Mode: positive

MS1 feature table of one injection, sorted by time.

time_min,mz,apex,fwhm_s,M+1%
13.73,443.326,6.8e0,4,-
13.74,113.968,2.0e1,4,-
13.75,145.958,2.1e1,5,-
13.77,117.969,1.4e1,6,-
13.77,125.971,1.2e1,4,-
13.77,834.648,6.1e0,3,-
13.78,247.890,9.1e0,3,-
13.78,354.941,5.1e0,4,-
13.79,186.989,3.1e1,4,-
13.79,703.546,4.1e0,4,-
13.79,707.487,4.1e0,5,-
13.80,182.196,7.1e0,5,-
13.80,267.903,3.0e0,2,-
13.81,157.001,1.4e1,8,-
13.81,795.548,9.6e0,4,-
13.81,658.508,7.1e0,4,-
13.81,110.526,4.1e0,4,-
13.81,180.976,4.1e0,5,-
13.82,154.980,1.2e1,4,-
13.82,137.975,9.1e0,6,-
13.83,111.899,4.1e0,2,-
13.83,313.912,1.0e1,2,-
13.83,101.010,6.1e0,5,-
13.84,223.998,2.4e1,4,-
13.85,144.988,1.4e1,5,-
13.86,112.120,5.1e0,5,-
13.87,241.893,2.4e1,5,-
13.87,110.024,2.2e1,13,-
13.88,137.970,1.1e1,5,-
13.88,487.373,8.4e0,4,-
13.88,138.985,1.0e1,4,-
13.89,100.014,1.9e1,12,-
13.89,702.548,1.2e1,7,-
13.89,244.906,7.1e0,4,-
13.90,182.972,4.1e1,6,-
13.90,165.996,1.9e1,14,-
13.91,245.888,2.0e1,7,-
13.91,286.917,1.8e1,4,-
13.92,186.987,3.7e1,11,-
13.93,284.918,2.4e1,11,-
13.93,215.894,6.1e0,5,-
13.94,140.478,5.1e0,13,-
13.94,167.984,4.1e0,5,-
13.94,364.350,4.1e0,9,-
13.94,246.896,5.0e0,4,-
13.95,241.897,2.1e1,4,-
13.95,113.518,9.1e0,4,-
13.95,102.514,5.1e0,8,-
13.96,223.996,3.0e1,6,-
13.96,146.985,9.0e0,4,-
13.97,113.969,1.9e1,12,-
13.99,141.001,4.3e1,25,-
13.99,113.022,3.1e1,5,-
13.99,125.974,1.1e1,12,-
14.00,114.018,1.1e1,8,-
14.00,137.972,1.0e1,4,-
14.01,223.999,3.5e1,11,-
14.01,707.481,4.1e0,4,-
14.02,145.968,2.5e1,3,-
14.02,510.531,5.1e0,3,-
14.04,201.023,9.1e0,5,-
14.04,101.509,7.2e0,4,-
14.05,256.923,1.6e1,5,-
14.05,102.512,6.1e0,4,-
14.06,751.537,1.4e1,4,-
14.08,145.958,2.3e1,3,-
14.08,702.553,1.2e1,6,-
14.08,137.967,1.1e1,5,-
14.08,102.093,1.1e1,6,-
14.08,100.961,9.3e0,11,-
14.09,284.913,1.9e1,5,-
14.09,154.971,1.2e1,4,-
14.10,102.131,8.1e0,5,-
14.10,672.653,5.1e0,5,-
14.10,243.899,4.2e1,5,-
14.11,145.964,2.8e1,6,-
14.11,165.990,1.5e1,3,-
14.11,537.195,7.1e0,5,-
14.11,632.611,5.1e0,7,-
14.12,270.103,2.9e1,6,-
14.12,114.022,7.1e0,10,-
14.12,527.446,6.1e0,5,-
14.13,101.511,1.1e1,5,-
14.13,224.999,9.1e0,4,-
14.13,128.954,5.1e0,3,-
14.14,149.026,8.1e0,9,-
14.14,215.891,4.1e0,3,-
14.15,271.106,1.6e1,4,-
14.15,658.536,1.5e1,6,-
14.15,540.211,1.1e1,4,-
14.16,311.267,3.2e1,8,-
14.16,620.638,7.1e0,4,-
14.16,101.969,7.1e0,5,-
14.16,153.959,6.1e0,5,-
14.17,245.892,2.2e1,7,-
14.17,570.488,1.7e1,5,-
14.17,279.246,1.5e1,4,-
14.17,117.968,1.3e1,5,-
14.17,377.323,9.1e0,4,-
14.17,114.018,8.4e0,6,-
14.17,146.990,8.0e0,5,-
14.18,539.207,3.4e1,8,-
14.18,466.281,2.6e1,7,-
14.18,102.095,1.0e1,7,-
14.18,291.904,7.1e0,7,-
14.19,448.267,3.5e1,8,-
14.19,101.076,2.3e1,8,-
14.20,311.274,3.7e1,3,-
14.20,223.995,3.3e1,7,-
14.21,702.571,1.0e1,5,-
14.21,240.892,6.0e0,4,-
14.21,137.973,1.0e1,4,-
14.21,125.971,8.1e0,5,-
14.22,570.457,1.4e1,5,-
14.22,101.013,1.1e1,13,-
14.22,101.511,8.1e0,4,-
14.23,505.268,3.0e1,10,-
14.23,506.481,9.1e0,5,-
14.23,124.965,5.1e0,5,-
14.25,115.970,3.1e1,9,-
14.25,707.514,1.3e1,5,-
14.25,487.366,1.3e1,4,-
14.25,125.975,9.1e0,10,-
14.26,145.962,2.7e1,8,-
14.26,438.415,4.1e0,5,-
14.27,113.020,3.7e1,54,-
14.28,117.965,1.2e1,6,-
14.29,138.979,2.1e1,4,-
14.29,686.547,7.1e0,5,-
14.30,141.968,4.2e1,8,-
14.30,448.272,3.0e1,5,-
14.30,554.474,8.1e0,5,-
14.30,580.586,7.5e0,5,-
14.31,113.974,2.0e1,5,-
14.31,246.883,7.1e0,5,-
14.32,448.263,2.8e1,6,-
14.32,570.473,2.1e1,6,-
14.32,467.283,9.1e0,5,-
14.32,312.274,8.1e0,2,-
14.32,506.487,6.1e0,3,-
14.32,578.208,7.1e0,6,-
14.32,274.899,3.0e0,4,-
14.33,141.964,3.5e1,5,-
14.34,144.989,2.1e1,5,-
14.34,110.025,1.7e1,11,-
14.34,182.192,6.1e0,4,-
14.34,125.969,6.1e0,5,-
14.34,302.910,5.9e0,5,-
14.35,539.208,3.1e1,16,-
14.35,223.999,2.7e1,9,-
14.35,101.512,1.1e1,3,-
14.35,578.586,6.1e0,4,-
14.36,156.999,1.3e1,15,-
14.36,454.443,9.1e0,5,-
14.36,507.482,5.1e0,6,-
14.37,100.962,1.2e1,2,-
14.38,270.110,2.6e1,4,-
14.38,101.508,1.1e1,4,-
14.38,542.219,9.1e0,3,-
14.38,245.893,2.4e1,11,-
14.38,284.919,2.4e1,7,-
14.38,622.639,9.1e0,6,-
14.38,102.132,8.4e0,5,-
14.38,153.963,6.1e0,4,-
14.38,617.588,5.1e0,5,-
14.39,145.967,2.6e1,5,-
14.39,165.993,1.6e1,6,-
14.39,449.274,1.5e1,8,-
14.39,632.642,1.3e1,2,-
14.39,270.608,8.1e0,3,-
14.40,311.272,3.0e1,4,-
14.40,606.591,1.1e1,5,-
14.40,103.964,8.1e0,4,-
14.40,502.469,5.1e0,5,-
14.41,142.994,1.6e1,8,-
14.41,110.021,1.2e1,4,-
14.41,506.470,9.1e0,5,-
14.41,536.517,7.1e0,4,-
14.42,505.275,2.2e1,10,-
14.42,115.975,2.0e1,5,-
14.42,494.498,1.0e1,5,-
14.42,313.908,9.1e0,5,-
14.43,113.021,3.9e1,9,-
14.43,128.960,6.1e0,3,-
14.43,101.968,4.1e0,4,-
14.43,270.103,2.1e1,7,-
14.43,378.367,1.3e1,3,-
14.44,144.990,1.8e1,4,-
14.44,538.559,1.1e1,5,-
14.44,117.962,1.0e1,8,-
14.44,544.502,8.1e0,4,-
14.44,100.963,5.1e0,3,-
14.44,172.997,4.1e0,4,-
14.45,284.922,2.7e1,3,-
14.45,115.971,2.6e1,9,-
14.45,244.900,1.1e1,8,-
14.45,574.553,1.1e1,3,-
14.45,520.496,8.1e0,8,-
14.45,582.610,8.1e0,5,-
14.45,352.331,7.1e0,5,-
14.46,448.260,2.5e1,4,-
14.47,100.016,2.0e1,6,-
14.47,604.597,9.1e0,7,-
14.47,567.570,6.1e0,5,-
14.47,676.686,5.1e0,6,-
14.48,466.274,2.0e1,6,-
14.48,540.214,1.1e1,4,-
14.49,186.990,3.3e1,6,-
14.49,562.550,9.1e0,3,-
14.49,114.025,9.1e0,3,-
14.49,149.036,9.1e0,5,-
14.49,311.266,2.7e1,7,-
14.49,113.972,1.2e1,14,-
14.49,443.351,1.0e1,5,-
14.49,563.536,7.1e0,5,-
14.50,101.015,1.2e1,4,-
14.50,100.960,1.2e1,2,-
14.51,165.995,1.7e1,6,-
14.51,207.020,4.5e0,5,-
14.52,112.522,4.1e1,53,-
14.52,142.994,2.0e1,4,-
14.52,466.441,1.7e1,8,-
14.52,622.645,1.0e1,4,-
14.53,314.290,1.2e1,8,-
14.53,578.575,1.2e1,5,-
14.53,125.972,1.1e1,4,-
14.53,536.535,9.1e0,5,-
14.53,618.607,8.1e0,4,-
14.53,146.984,7.1e0,6,-
14.53,479.462,5.1e0,5,-
14.54,508.506,1.0e1,4,-
14.54,117.967,1.0e1,8,-
14.54,536.183,6.1e0,4,-
14.54,141.965,2.6e1,4,-
14.54,616.577,8.1e0,4,-
14.54,542.610,4.1e0,3,-
14.55,548.530,1.1e1,2,-
14.56,100.012,1.6e1,4,-
14.56,487.352,8.1e0,3,-
14.56,258.912,8.1e0,4,-
14.57,145.964,3.0e1,8,-
14.57,144.983,1.5e1,4,-
14.57,496.499,1.4e1,5,-
14.57,634.638,1.2e1,3,-
14.57,602.574,8.1e0,5,-
14.58,101.510,1.3e1,7,-
14.58,646.662,8.1e0,3,-
14.59,568.599,1.5e1,9,-
14.59,524.529,1.1e1,5,-
14.59,114.022,9.1e0,12,-
14.59,112.969,5.1e0,5,-
14.60,311.264,2.8e1,4,-
14.60,314.278,1.2e1,4,-
14.60,622.633,1.1e1,3,-
14.60,594.594,1.1e1,6,-
14.60,634.653,1.0e1,5,-
14.60,518.486,1.0e1,7,-
14.60,182.969,4.2e1,4,-
14.60,507.268,1.4e1,6,-
14.60,538.534,1.2e1,2,-
14.60,614.536,1.1e1,4,-
14.60,313.912,1.0e1,4,-
14.60,484.507,8.1e0,3,-
14.61,138.989,1.3e1,4,-
14.61,508.501,1.0e1,6,-
14.61,153.965,7.1e0,4,-
14.62,124.967,5.1e0,11,-
14.63,582.621,9.2e0,5,-
14.63,672.648,6.1e0,5,-
14.64,142.998,2.0e1,9,-
14.64,562.538,1.1e1,3,-
14.64,662.659,8.6e0,6,-
14.64,154.975,6.1e0,5,-
14.64,101.972,6.1e0,6,-
14.65,302.991,1.1e1,5,-
14.65,600.562,6.1e0,5,-
14.65,618.616,1.3e1,3,-
14.65,598.540,9.1e0,4,-
14.65,553.555,6.1e0,2,-
14.66,534.500,9.1e0,4,-
14.66,619.613,9.1e0,4,-
14.66,565.561,8.1e0,5,-
14.66,485.298,5.1e0,3,-
14.67,608.601,1.8e1,4,-
14.67,467.280,1.7e1,6,-
14.68,270.106,2.7e1,6,-
14.68,505.265,2.2e1,5,-
14.68,578.600,1.4e1,5,-
14.68,686.659,5.1e0,3,-
14.69,141.005,4.1e1,3,-
14.69,223.993,3.5e1,14,-
14.69,654.351,2.5e1,7,-
14.69,668.611,6.1e0,4,-
14.69,549.521,4.1e0,5,-
14.69,605.548,4.1e0,3,-
14.70,482.489,1.6e1,4,-
14.70,596.627,9.1e0,3,-
14.70,540.202,9.1e0,7,-
14.70,636.638,8.1e0,3,-
14.71,616.584,1.2e1,2,-
14.71,149.033,1.1e1,8,-
14.71,290.618,6.1e0,6,-
14.71,524.517,1.5e1,8,-
14.71,117.971,1.1e1,5,-
14.71,484.495,1.0e1,3,-
14.71,668.611,6.1e0,4,-
14.72,313.286,3.9e1,4,-
14.72,510.508,1.9e1,3,-
14.72,480.472,1.4e1,11,-
14.73,522.505,1.1e1,4,-
14.74,241.894,2.0e1,6,-
14.74,562.550,1.4e1,4,-
14.75,498.529,1.1e1,7,-
14.75,551.551,7.1e0,6,-
14.76,284.926,3.5e1,8,-
14.76,145.961,2.4e1,4,-
14.76,142.994,2.1e1,10,-
14.76,314.282,1.4e1,4,-
14.76,482.481,1.3e1,6,-
14.76,101.014,1.0e1,3,-
14.76,481.475,9.1e0,7,-
14.76,282.930,5.1e0,4,-
14.76,622.649,1.3e1,4,-
14.76,470.486,1.0e1,4,-
14.76,258.920,1.0e1,3,-
14.76,450.401,6.1e0,3,-
14.77,166.001,2.0e1,4,-
14.77,604.579,1.3e1,3,-
14.77,602.586,1.0e1,3,-
14.77,179.003,9.1e0,3,-
14.78,665.675,4.1e0,3,-
14.79,453.805,1.6e1,5,-
14.79,270.282,6.1e0,4,-
14.80,125.975,1.0e1,3,-
14.81,245.893,3.8e1,8,-
14.81,454.471,9.1e0,2,-
14.81,645.602,7.1e0,3,-
14.81,112.974,7.1e0,5,-
14.81,215.892,7.1e0,5,-
14.81,102.137,6.9e0,4,-
14.82,580.572,1.4e1,4,-
14.82,548.528,1.3e1,4,-
14.82,124.964,7.1e0,3,-
14.82,526.457,6.1e0,7,-
14.82,284.918,3.9e1,4,-
14.82,715.214,1.1e1,4,-
14.82,577.550,6.1e0,4,-
14.82,570.602,5.1e0,4,-
14.83,244.892,1.9e1,6,-
14.83,286.925,1.8e1,7,-
14.83,141.957,1.7e1,5,-
14.83,338.356,1.3e1,5,-
14.83,631.602,9.1e0,6,-
14.84,606.607,2.1e1,2,-
14.84,494.818,1.2e1,4,-
14.84,172.999,5.1e0,4,-
14.85,632.619,1.6e1,7,-
14.85,313.917,1.2e1,6,-
14.85,661.672,1.1e1,5,-
14.86,647.635,1.1e1,8,-
14.86,467.479,4.1e0,6,-
14.87,145.964,3.1e1,6,-
14.87,594.616,2.3e1,3,-
14.87,494.476,2.1e1,5,-
14.87,102.132,1.7e1,8,-
14.87,534.512,2.5e1,5,-
14.87,509.493,1.2e1,5,-
14.87,101.965,9.7e0,4,-
14.87,688.706,6.1e0,6,-
14.89,562.547,1.6e1,6,-
14.89,507.284,1.4e1,4,-
14.89,619.616,9.1e0,4,-
14.90,574.544,1.2e1,7,-
14.91,520.502,2.2e1,22,-
14.91,482.489,2.1e1,6,-
14.91,102.095,1.4e1,5,-
14.92,634.634,2.2e1,8,-
14.92,554.572,1.9e1,3,-
14.92,512.528,1.9e1,6,-
14.92,561.518,1.2e1,6,-
14.92,145.960,3.8e1,8,-
14.92,578.575,2.1e1,14,-
14.92,576.557,1.6e1,5,-
14.92,548.535,1.6e1,4,-
14.93,508.498,2.6e1,8,-
14.93,466.446,1.6e1,6,-
14.94,313.278,2.9e1,4,-
14.95,141.967,4.0e1,3,-
14.95,524.536,1.6e1,4,-
14.95,572.528,1.3e1,3,-
14.95,137.962,8.2e0,7,-
14.96,453.802,2.1e1,7,-
14.96,225.001,1.0e1,5,-
14.96,100.118,6.1e0,5,-
14.97,244.898,2.1e1,4,-
14.97,100.961,1.6e1,4,-
14.97,492.461,1.4e1,4,-
14.97,101.972,1.4e1,3,-
14.97,558.513,1.1e1,11,-
14.98,702.700,7.1e0,5,-
